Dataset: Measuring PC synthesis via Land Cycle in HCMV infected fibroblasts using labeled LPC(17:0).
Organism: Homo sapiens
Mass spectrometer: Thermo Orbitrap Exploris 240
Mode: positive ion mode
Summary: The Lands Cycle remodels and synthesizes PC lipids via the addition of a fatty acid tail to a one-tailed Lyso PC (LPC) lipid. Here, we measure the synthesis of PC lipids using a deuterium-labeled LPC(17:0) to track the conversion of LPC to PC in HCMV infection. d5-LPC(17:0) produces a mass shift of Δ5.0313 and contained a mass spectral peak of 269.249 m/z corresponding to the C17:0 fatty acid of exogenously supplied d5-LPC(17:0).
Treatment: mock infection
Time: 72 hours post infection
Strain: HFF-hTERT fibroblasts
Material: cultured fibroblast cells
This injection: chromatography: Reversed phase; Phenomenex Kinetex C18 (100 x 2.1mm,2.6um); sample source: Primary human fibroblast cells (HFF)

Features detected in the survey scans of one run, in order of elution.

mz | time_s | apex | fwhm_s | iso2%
683.3194 | 482 | 5.1e4 | 6 | -
843.6631 | 483 | 2.9e5 | 14 | -
828.5484 | 483 | 1.4e5 | 6 | -
635.5443 | 483 | 9.5e4 | 14 | -
809.6505 | 483 | 3.0e5 | 7 | -
816.5483 | 483 | 1.5e5 | 9 | -
883.6181 | 483 | 1.4e5 | 11 | -
810.5399 | 483 | 9.5e4 | 7 | -
850.5568 | 483 | 5.9e4 | 4 | -
531.4615 | 483 | 5.7e4 | 17 | -
492.4265 | 483 | 5.3e4 | 4 | -
796.6607 | 484 | 4.2e5 | 9 | -
515.4128 | 484 | 4.0e5 | 3 | -
616.5330 | 484 | 3.8e5 | 4 | -
784.6212 | 484 | 3.7e5 | 18 | -
537.3944 | 484 | 1.6e5 | 4 | -
848.6145 | 484 | 9.0e4 | 14 | -
897.7868 | 484 | 7.1e4 | 3 | -
778.6564 | 484 | 6.9e4 | 3 | -
835.2405 | 484 | 6.8e4 | 8 | -
838.5567 | 484 | 6.7e4 | 5 | -
736.5757 | 484 | 6.5e4 | 7 | -
532.4389 | 484 | 3.3e5 | 4 | -
1146.7842 | 484 | 3.2e5 | 4 | -
837.6176 | 484 | 2.2e5 | 11 | -
634.5410 | 484 | 2.0e5 | 8 | -
639.4961 | 484 | 1.4e5 | 6 | -
756.5523 | 484 | 1.1e5 | 8 | -
890.6424 | 484 | 9.9e4 | 6 | -
299.0617 | 484 | 9.8e4 | 11 | -
617.5132 | 484 | 9.1e4 | 5 | -
366.3731 | 484 | 7.6e4 | 29 | -
599.5035 | 484 | 6.3e4 | 4 | -
763.6316 | 484 | 4.8e4 | 5 | -
1124.8027 | 485 | 3.6e5 | 4 | 22
718.6346 | 485 | 1.7e5 | 7 | -
669.6866 | 485 | 1.3e5 | 4 | -
673.6501 | 485 | 1.2e5 | 5 | -
589.5562 | 485 | 9.9e4 | 6 | -
654.6033 | 485 | 8.0e4 | 6 | -
577.5192 | 485 | 7.1e4 | 5 | -
488.3007 | 485 | 7.1e4 | 7 | -
792.5243 | 485 | 5.4e4 | 3 | -
405.2102 | 485 | 5.3e4 | 4 | -
696.6503 | 485 | 5.1e4 | 4 | -
811.6392 | 485 | 4.9e4 | 10 | -
590.5481 | 486 | 1.4e5 | 4 | -
594.5117 | 486 | 1.1e5 | 6 | -
866.5261 | 486 | 7.9e4 | 4 | -
712.6256 | 486 | 6.2e4 | 4 | -
841.5757 | 486 | 5.7e4 | 7 | -
626.5719 | 486 | 5.4e4 | 4 | -
798.5395 | 486 | 3.7e5 | 5 | -
549.4878 | 486 | 3.1e5 | 7 | -
766.6553 | 486 | 2.6e5 | 4 | -
832.5832 | 486 | 7.6e4 | 6 | -
1141.8296 | 486 | 6.0e4 | 4 | -
467.2618 | 486 | 4.0e4 | 6 | -
904.6010 | 487 | 9.2e4 | 11 | -
907.2602 | 487 | 4.5e4 | 4 | -
1172.7999 | 488 | 3.3e5 | 4 | 24
837.6846 | 488 | 3.0e5 | 9 | -
268.2998 | 488 | 1.8e5 | 4 | -
489.4154 | 488 | 8.2e4 | 26 | -
277.1799 | 488 | 5.6e4 | 3 | -
504.3112 | 488 | 4.9e4 | 4 | -
451.3614 | 488 | 4.7e4 | 4 | -
1150.8184 | 488 | 3.1e5 | 5 | 34
800.5539 | 488 | 1.7e5 | 6 | -
1153.8286 | 488 | 1.5e5 | 4 | -
974.7504 | 488 | 9.7e4 | 3 | -
1167.8449 | 488 | 6.3e4 | 5 | -
728.5571 | 488 | 6.0e4 | 5 | -
627.5733 | 488 | 5.8e4 | 9 | -
548.3583 | 488 | 5.3e4 | 4 | -
726.5418 | 488 | 4.6e4 | 3 | -
889.6385 | 489 | 1.5e5 | 10 | -
706.5743 | 489 | 8.6e4 | 5 | -
503.3561 | 489 | 7.9e4 | 23 | -
960.7350 | 489 | 7.8e4 | 4 | -
313.2738 | 489 | 7.8e4 | 9 | -
804.5493 | 489 | 5.7e4 | 3 | -
507.3655 | 489 | 5.6e4 | 4 | -
865.6514 | 490 | 1.3e5 | 13 | -
1202.7927 | 490 | 8.6e4 | 3 | -
580.5664 | 490 | 8.2e4 | 4 | -
982.7167 | 490 | 7.2e4 | 3 | -
786.5390 | 490 | 6.5e4 | 5 | -
377.1958 | 490 | 5.6e4 | 12 | -
869.6800 | 490 | 5.3e4 | 9 | -
562.5561 | 490 | 1.4e5 | 4 | -
772.6656 | 490 | 8.8e4 | 4 | -
810.6353 | 490 | 8.4e4 | 6 | -
706.5380 | 490 | 4.6e4 | 4 | -
780.5913 | 491 | 3.8e5 | 9 | -
536.3999 | 491 | 9.6e4 | 22 | -
852.6478 | 491 | 3.6e5 | 13 | -
1162.8185 | 491 | 2.7e5 | 4 | 31
864.6474 | 491 | 2.1e5 | 11 | -
1184.8003 | 491 | 1.8e5 | 4 | -
802.5730 | 491 | 1.4e5 | 9 | -
622.5399 | 491 | 1.3e5 | 8 | -
706.6343 | 491 | 9.4e4 | 10 | -
775.5421 | 491 | 8.9e4 | 4 | -
804.5863 | 491 | 6.1e4 | 9 | -
695.6384 | 492 | 4.2e5 | 8 | -
615.5711 | 492 | 3.9e5 | 7 | -
575.5033 | 492 | 3.1e5 | 8 | -
620.5272 | 492 | 2.3e5 | 7 | -
699.6653 | 492 | 1.8e5 | 7 | -
762.5593 | 492 | 1.8e5 | 4 | -
694.4963 | 492 | 1.5e5 | 5 | -
617.5037 | 492 | 1.5e5 | 4 | -
580.5349 | 492 | 1.1e5 | 8 | -
581.5619 | 492 | 1.0e5 | 3 | -
753.4233 | 492 | 1.0e5 | 4 | -
623.5448 | 492 | 9.5e4 | 9 | -
738.6423 | 492 | 9.4e4 | 6 | -
762.7163 | 492 | 7.8e4 | 5 | -
593.5145 | 492 | 7.1e4 | 3 | -
330.3052 | 492 | 7.0e4 | 3 | -
358.3680 | 492 | 6.9e4 | 9 | -
631.4699 | 492 | 5.7e4 | 6 | -
440.3582 | 492 | 5.7e4 | 23 | -
1348.8868 | 492 | 5.3e4 | 3 | -
462.1464 | 492 | 5.2e4 | 24 | -
1342.9267 | 493 | 3.9e5 | 4 | 40
701.4097 | 493 | 3.1e5 | 4 | -
607.3909 | 493 | 2.3e5 | 4 | -
582.5118 | 493 | 1.2e5 | 4 | -
627.4958 | 493 | 9.0e4 | 13 | -
339.2894 | 493 | 7.2e4 | 15 | -
640.4999 | 493 | 7.0e4 | 6 | -
550.2172 | 493 | 6.1e4 | 5 | -
660.5928 | 493 | 4.3e5 | 6 | -
593.5977 | 493 | 3.3e5 | 5 | -
577.4804 | 493 | 2.4e5 | 4 | -
572.5248 | 493 | 2.2e5 | 4 | -
847.6657 | 493 | 1.3e5 | 8 | -
682.5737 | 493 | 1.2e5 | 4 | -
542.5192 | 493 | 9.1e4 | 3 | -
661.6502 | 493 | 8.5e4 | 3 | -
797.6522 | 493 | 7.5e4 | 8 | -
371.1015 | 493 | 7.3e4 | 5 | -
277.1798 | 493 | 6.9e4 | 69 | -
694.7191 | 493 | 6.4e4 | 5 | -
616.4998 | 494 | 4.0e5 | 8 | -
784.6658 | 494 | 3.5e5 | 5 | -
537.4874 | 494 | 2.0e5 | 5 | -
576.5063 | 494 | 1.8e5 | 8 | -
774.5393 | 494 | 1.6e5 | 6 | -
656.6184 | 494 | 1.6e5 | 6 | -
587.5485 | 494 | 1.5e5 | 4 | -
624.6401 | 494 | 1.2e5 | 4 | -
761.7129 | 494 | 1.2e5 | 7 | -
680.6191 | 494 | 1.2e5 | 9 | -
577.5563 | 494 | 1.2e5 | 4 | -
643.5282 | 494 | 9.4e4 | 6 | -
899.8023 | 494 | 7.6e4 | 4 | -
639.5733 | 494 | 7.4e4 | 9 | -
719.5407 | 494 | 7.3e4 | 11 | -
763.5317 | 494 | 6.5e4 | 10 | -
660.6145 | 494 | 6.3e4 | 23 | -
454.3740 | 494 | 6.1e4 | 26 | -
223.0637 | 494 | 5.7e4 | 22 | -
763.6296 | 494 | 5.2e4 | 10 | -
775.6685 | 495 | 4.2e5 | 8 | 14
652.6717 | 495 | 3.7e5 | 4 | -
420.3190 | 495 | 1.0e5 | 5 | -
652.5880 | 495 | 8.2e4 | 6 | -
638.6561 | 495 | 7.5e4 | 3 | -
803.5777 | 495 | 6.9e4 | 8 | -
282.2791 | 495 | 5.7e4 | 7 | -
659.5034 | 495 | 5.5e4 | 6 | -
891.6532 | 495 | 2.1e5 | 8 | -
306.2768 | 495 | 5.3e4 | 10 | -
820.5830 | 496 | 2.5e5 | 6 | -
857.6793 | 496 | 1.5e5 | 13 | -
842.5635 | 496 | 9.6e4 | 6 | -
664.6236 | 496 | 8.4e4 | 3 | -
790.6791 | 496 | 8.0e4 | 6 | -
638.5717 | 496 | 8.0e4 | 9 | -
488.3005 | 496 | 6.2e4 | 4 | -
824.5534 | 496 | 5.9e4 | 3 | -
506.4205 | 496 | 5.9e4 | 4 | -
770.5700 | 496 | 5.4e4 | 13 | -
225.1961 | 496 | 5.3e4 | 7 | -
601.4865 | 496 | 6.2e4 | 4 | -
559.4939 | 496 | 4.5e4 | 10 | -
296.3311 | 497 | 1.4e5 | 3 | -
626.2340 | 497 | 1.2e5 | 11 | -
792.6720 | 497 | 1.1e5 | 5 | -
575.5512 | 497 | 7.3e4 | 4 | -
1155.8464 | 497 | 5.2e4 | 3 | -
548.3581 | 497 | 5.0e4 | 7 | -
1138.8181 | 498 | 3.2e5 | 4 | 27
809.6493 | 498 | 2.8e5 | 7 | -
911.8026 | 498 | 1.1e5 | 5 | -
517.4465 | 498 | 8.4e4 | 26 | -
1160.8000 | 498 | 2.6e5 | 4 | -
